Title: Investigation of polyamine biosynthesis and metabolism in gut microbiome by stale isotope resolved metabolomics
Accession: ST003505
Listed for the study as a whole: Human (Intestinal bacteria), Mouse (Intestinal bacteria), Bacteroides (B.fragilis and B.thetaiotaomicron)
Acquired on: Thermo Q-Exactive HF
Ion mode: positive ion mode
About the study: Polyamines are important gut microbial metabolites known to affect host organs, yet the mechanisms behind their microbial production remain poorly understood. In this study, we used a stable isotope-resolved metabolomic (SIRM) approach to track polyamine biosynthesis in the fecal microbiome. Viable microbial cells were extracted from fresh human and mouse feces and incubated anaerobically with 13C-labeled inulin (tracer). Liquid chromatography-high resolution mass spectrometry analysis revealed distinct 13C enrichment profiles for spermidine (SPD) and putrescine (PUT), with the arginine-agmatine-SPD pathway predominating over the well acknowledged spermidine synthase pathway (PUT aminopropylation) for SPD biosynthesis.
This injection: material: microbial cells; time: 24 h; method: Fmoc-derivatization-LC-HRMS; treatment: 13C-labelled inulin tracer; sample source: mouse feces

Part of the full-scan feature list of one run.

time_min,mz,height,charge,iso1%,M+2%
21.53,141.958,6.9e5,1,5,-
21.54,143.959,1.4e6,1,3,-
21.56,130.966,1.5e6,-,-,-
21.58,85.065,1.0e6,1,7,-
21.58,372.100,7.9e5,-,-,-
21.61,281.050,3.9e6,-,-,-
21.61,282.049,7.7e5,-,-,-
21.61,106.992,1.3e6,-,-,-
21.62,79.055,2.1e6,-,-,-
21.62,97.101,9.6e5,-,-,-
21.62,93.070,7.3e5,1,9,-
21.66,115.964,1.3e6,-,-,-
21.67,130.008,1.9e6,-,-,-
21.67,130.966,1.7e6,-,-,-
21.67,87.081,1.2e6,-,-,-
21.67,141.958,3.8e6,1,3,-
21.67,93.070,1.2e6,-,-,-
21.67,148.977,6.2e5,-,-,-
21.68,107.086,1.5e6,-,-,-
21.68,139.111,1.5e6,-,-,-
21.68,159.969,1.3e6,-,-,-
21.68,85.065,1.3e6,-,-,-
21.68,123.044,6.1e5,1,10,-
21.69,116.053,2.8e6,-,-,-
21.69,279.159,2.7e6,-,-,-
21.69,136.021,1.9e6,-,-,-
21.69,205.086,1.3e6,-,-,-
21.69,80.050,8.0e5,-,-,-
21.69,87.044,7.3e5,-,-,-
21.69,371.101,3.9e6,1,28,18
21.69,83.086,1.5e6,-,-,-
21.69,225.042,1.1e6,-,-,-
21.70,92.062,8.4e5,-,-,-
21.72,115.964,1.2e6,-,-,-
21.72,115.112,1.7e6,-,-,-
21.72,143.143,1.2e6,1,12,-
21.73,129.127,1.5e6,-,-,-
21.73,298.081,1.4e6,-,-,-
21.73,98.512,1.2e6,-,-,-
21.73,176.972,1.0e6,-,-,-
21.73,87.092,8.8e5,-,-,-
21.73,83.061,8.4e5,-,-,-
21.73,85.076,8.2e5,-,-,-
21.73,391.283,7.3e5,-,-,-
21.73,98.984,6.1e5,-,-,-
21.77,136.021,1.9e6,-,-,-
21.77,93.070,1.2e6,-,-,-
21.77,79.055,3.4e6,-,-,-
21.77,116.053,2.8e6,-,-,-
21.77,108.053,1.7e6,-,-,-
21.77,298.081,1.6e6,-,-,-
21.77,205.086,1.4e6,-,-,-
21.77,143.143,1.4e6,-,-,-
21.77,300.060,1.2e6,1,7,12
21.77,92.062,1.1e6,-,-,-
21.77,105.053,9.4e5,-,-,-
21.77,391.284,8.2e5,1,28,-
21.77,301.058,8.2e5,1,18,-
21.77,149.045,7.7e5,-,-,-
21.78,372.100,1.2e6,-,-,-
21.78,271.263,7.6e5,-,-,-
21.78,141.958,4.6e6,-,-,-
21.78,159.969,1.4e6,-,-,-
21.78,106.992,1.3e6,-,-,-
21.78,176.972,8.7e5,-,-,-
21.78,148.977,6.7e5,-,-,-
21.79,140.951,1.5e6,-,-,-
21.79,172.977,6.5e5,-,-,-
21.80,279.159,2.8e6,-,-,-
21.80,136.021,2.0e6,-,-,-
21.80,139.111,1.5e6,-,-,-
21.80,299.078,1.2e6,1,15,-
21.80,111.117,1.1e6,-,-,-
21.80,159.065,7.8e5,-,-,-
21.82,282.050,1.4e6,-,-,-
21.82,355.069,9.8e5,-,-,-
21.82,283.047,7.4e5,-,-,-
21.84,83.086,1.5e6,-,-,-
21.84,391.283,6.7e5,-,-,-
21.84,137.132,1.8e6,-,-,-
21.84,81.045,1.6e6,-,-,-
21.84,87.092,9.0e5,-,-,-
21.84,85.076,6.5e5,-,-,-
21.85,300.060,1.1e6,-,-,-
21.85,119.086,8.8e5,-,-,-
21.85,298.081,1.5e6,-,-,-
21.85,225.042,1.2e6,-,-,-
21.85,299.079,1.1e6,1,12,6
21.85,301.058,7.9e5,-,-,-
21.85,80.050,6.6e5,-,-,-
21.86,75.045,6.9e5,-,-,-
21.89,99.512,1.6e6,-,-,-
21.89,207.032,6.5e5,-,-,-
21.90,83.086,1.7e6,-,-,-
21.90,87.081,1.6e6,-,-,-
21.90,85.065,1.5e6,-,-,-
21.90,93.070,1.3e6,-,-,-
21.91,139.112,1.6e6,-,-,-
21.91,113.964,3.5e6,1,2,-
21.91,148.977,7.1e5,-,-,-
21.92,99.513,1.8e6,-,-,-
21.92,100.510,8.5e5,-,-,-
21.92,85.040,6.4e5,-,-,-
21.93,90.055,2.3e6,-,-,-
21.93,81.045,1.9e6,1,5,18
21.93,88.076,1.6e6,-,-,-
21.93,87.092,1.6e6,-,-,-
21.93,101.071,1.4e6,-,-,-
21.93,85.077,1.4e6,-,-,-
21.93,181.064,1.3e6,1,16,-
21.93,300.060,1.2e6,1,9,14
21.93,103.087,1.0e6,-,-,-
21.93,106.050,8.8e5,-,-,-
21.93,83.061,8.1e5,-,-,-
21.93,104.071,7.0e5,-,-,-
21.93,102.092,6.2e5,-,-,-
21.93,131.081,6.0e5,-,-,-
21.94,123.117,9.6e5,-,-,-
21.94,371.101,4.2e6,-,-,-
21.94,224.063,1.9e6,-,-,-
21.94,87.081,1.6e6,1,7,-
21.94,298.081,1.6e6,-,-,-
21.94,225.043,1.3e6,-,-,-
21.94,299.079,1.2e6,-,-,-
21.94,301.058,8.6e5,-,-,-
21.94,149.045,8.5e5,-,-,-
21.95,129.127,1.7e6,-,-,-
21.95,373.097,8.0e5,-,-,-
21.96,158.003,5.1e6,1,5,-
21.96,115.964,1.6e6,-,-,-
21.96,143.959,8.9e5,-,-,-
21.96,146.961,7.5e5,-,-,-
22.00,106.992,1.3e6,-,-,-
22.01,130.966,1.9e6,-,-,-
22.03,116.053,2.8e6,1,8,-
22.04,83.086,1.6e6,1,10,-
22.04,299.079,1.1e6,1,15,-
22.04,127.112,1.0e6,-,-,-
22.04,391.284,7.8e5,1,30,-
22.05,153.127,3.9e6,-,-,-
22.05,81.070,3.7e6,-,-,-
22.05,79.055,3.5e6,-,-,-
22.05,137.132,2.1e6,-,-,-
22.05,87.081,1.6e6,1,7,-
22.05,85.065,1.6e6,-,-,-
22.05,214.089,1.4e6,-,-,-
22.05,111.117,1.1e6,-,-,-
22.05,298.081,1.5e6,-,-,-
22.05,87.045,9.1e5,-,-,-
22.06,148.977,7.9e5,-,-,-
22.06,97.102,1.4e6,-,-,-
22.06,109.101,9.9e5,-,-,-
22.06,100.084,7.8e5,-,-,-
22.07,135.117,4.0e6,-,-,-
22.07,121.101,3.1e6,-,-,-
22.07,114.091,2.4e6,-,-,-
22.07,93.070,1.3e6,-,-,-
22.07,301.058,8.9e5,-,-,-
22.07,75.045,7.6e5,-,-,-
22.07,97.065,6.8e5,-,-,-
22.09,279.159,2.9e6,-,-,-
22.09,171.149,2.3e6,-,-,-
22.09,136.021,2.1e6,-,-,-
22.09,205.086,1.5e6,1,15,-
22.09,97.102,1.3e6,-,-,-
22.09,123.044,8.4e5,-,-,-
22.09,80.050,8.1e5,-,-,-
22.10,158.003,4.7e6,1,5,-
22.10,176.972,8.4e5,-,-,-
22.10,133.101,6.6e5,-,-,-
22.10,115.964,1.4e6,-,-,-
22.11,91.039,3.7e6,-,-,-
22.11,95.086,1.1e6,1,11,-
22.11,113.096,8.6e5,1,9,28
22.11,137.060,7.9e5,-,-,-
22.11,90.055,1.1e6,-,-,-
22.11,150.026,9.8e5,-,-,-
22.11,183.080,6.1e5,-,-,-
22.12,98.512,2.0e6,-,-,-
22.12,101.071,1.2e6,-,-,-
22.12,85.076,1.0e6,-,-,-
22.12,87.092,1.0e6,-,-,-
22.12,99.513,9.9e5,-,-,-
22.12,83.061,9.7e5,-,-,-
22.12,85.040,8.6e5,-,-,-
22.13,137.132,1.8e6,-,-,-
22.13,108.053,1.6e6,-,-,-
22.13,139.112,1.6e6,-,-,-
22.13,81.045,1.5e6,-,-,-
22.13,92.062,1.4e6,1,8,-
22.13,124.087,1.0e6,-,-,-
22.13,91.055,9.2e5,-,-,-
22.14,121.065,7.9e5,-,-,-
22.14,101.096,2.8e6,-,-,-
22.14,115.112,2.1e6,-,-,-
22.14,103.076,6.0e5,-,-,-
22.15,116.053,3.0e6,-,-,-
22.15,130.966,1.7e6,-,-,-
22.15,87.045,8.7e5,-,-,-
22.15,149.977,6.6e5,-,-,-
22.15,75.027,6.4e5,-,-,-
22.16,79.055,3.4e6,-,-,-
22.17,300.060,1.2e6,-,-,-
